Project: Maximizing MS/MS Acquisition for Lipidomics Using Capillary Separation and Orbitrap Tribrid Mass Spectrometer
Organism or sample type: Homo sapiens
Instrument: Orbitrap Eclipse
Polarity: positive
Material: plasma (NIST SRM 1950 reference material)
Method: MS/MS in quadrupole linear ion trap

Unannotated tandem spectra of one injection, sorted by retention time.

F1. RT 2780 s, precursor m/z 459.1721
{299.9740   9091, 299.0781   6391, 295.9561   2888, 282.0461   2571, 239.9890   6181, 239.0950   5668, 225.9930   7861, 224.9980   9999, 222.0480   3200, 221.0960   5844, 166.9870   6625, 159.0340   4550, 150.0311   3493, 149.1131   4458, 119.0800   2575, 90.9930   1999, 73.9701   2051, 72.9870   3620}

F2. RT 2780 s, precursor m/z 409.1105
{391.3070   645, 373.2700   345, 356.7310   561, 354.8730   774, 352.9200   778, 349.0171   868, 305.3741   353, 285.2050   456, 271.0180   7621, 228.9750   9999, 210.8820   376, 191.1990   519, 108.9971   641, 102.0350   371, 83.0411   382, 71.0130   433, 68.9990   351, 57.0230   413}

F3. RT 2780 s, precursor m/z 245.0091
{216.9951   4991, 188.9660   2428, 162.9910   9999, 161.0710   4589, 144.9320   5011, 142.9901   2541, 133.1190   3916, 119.0230   6412, 109.1040   4327, 106.9850   2551, 105.0570   4464, 99.0230   8805, 95.0751   2421, 84.1100   6848, 83.0151   7512, 57.0080   2532, 56.0140   2513, 55.0140   7996}

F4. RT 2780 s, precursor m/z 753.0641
{693.4290   390, 632.8590   1484, 632.3480   540, 583.6271   683, 531.2670   419, 525.8410   608, 510.8721   1639, 468.9191   756, 441.0820   392, 428.9210   479, 426.8620   1064, 414.8791   491, 399.8801   810, 355.2280   445, 284.1190   534, 265.2560   486, 202.1060   496, 184.0500   9999}

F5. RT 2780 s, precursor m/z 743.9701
{623.5601   1656, 622.9340   9999, 621.9020   1725, 580.7651   2251, 541.0380   4919, 540.6461   4265, 513.8710   6171, 499.0721   2431, 498.6990   2998, 456.8680   1474, 456.5201   3073, 430.0611   1477, 428.7190   1980, 414.9491   2688, 401.7491   1572, 286.2500   8915, 183.9930   4675, 88.0250   2905}

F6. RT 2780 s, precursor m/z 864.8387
{605.4830   782, 593.5230   751, 592.1220   1213, 591.5930   9999, 577.8570   659, 577.4891   1382, 565.9060   818, 565.4141   5668, 564.5450   674, 563.8690   1280, 563.5480   2978, 470.0340   829, 452.4320   711, 94.9840   724, 85.0700   2477, 83.0191   747, 81.0930   679, 73.9540   792}

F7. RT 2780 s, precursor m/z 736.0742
{657.9140   7538, 620.7740   2690, 618.9951   3430, 607.9581   2505, 552.1970   3396, 551.8710   3383, 544.8090   2580, 539.0331   2312, 524.6910   2446, 470.7831   2302, 467.8480   3025, 454.7710   2308, 429.1011   2800, 426.7271   2695, 425.9000   4848, 383.8880   4248, 88.0611   6542, 73.9890   9999}

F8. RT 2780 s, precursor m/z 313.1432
{227.0820   1557, 226.0520   5156, 203.0670   8012, 185.1740   3359, 150.9381   2087, 148.9801   5844, 139.0640   9999, 121.0700   4218, 97.0950   1575, 93.0490   2429, 92.0650   4257, 91.0280   6327, 82.0761   1715, 81.0551   4240, 71.0880   3061, 69.0250   1813, 57.0160   3486, 55.9861   1948}

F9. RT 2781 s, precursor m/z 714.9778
{605.0161   5244, 590.9351   2242, 577.9741   5654, 563.8800   1709, 541.9130   5102, 520.8521   1348, 514.9730   1311, 514.0500   2001, 513.7290   2473, 509.9480   9999, 482.8971   3413, 467.9000   5663, 440.7200   3366, 425.7130   7236, 424.7040   2361, 398.9110   2741, 383.9890   3857, 355.8311   3103}

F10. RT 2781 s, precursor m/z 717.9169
{608.9980   5478, 581.8700   9999, 580.9840   3640, 567.0031   4936, 545.9910   5458, 524.7670   7724, 517.7891   6899, 513.8951   8935, 511.8720   4497, 496.8630   8422, 471.9690   5883, 471.5340   5273, 470.8160   4631, 468.9680   4887, 443.7690   4157, 429.6910   8232, 427.7540   3689, 184.0540   8271}

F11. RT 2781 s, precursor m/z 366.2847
{331.3660   1828, 157.0510   3944, 150.9631   1408, 142.0361   1866, 122.9841   1609, 117.0330   1739, 115.0231   2538, 111.1030   1789, 101.0970   6007, 99.0760   1476, 97.0170   3547, 89.0470   1395, 88.0580   9999, 83.0991   2565, 81.1160   2929, 69.0751   1958, 58.9890   6058, 56.9900   9917}

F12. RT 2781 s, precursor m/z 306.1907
{264.1670   627, 263.8560   270, 220.0420   311, 201.1440   273, 174.8620   237, 162.9460   239, 160.9851   308, 113.1180   567, 110.9511   230, 109.9870   277, 99.0740   9999, 87.9951   3271, 73.9620   253, 72.9571   395, 70.9190   228, 68.9840   304, 57.0000   361, 54.9370   628}
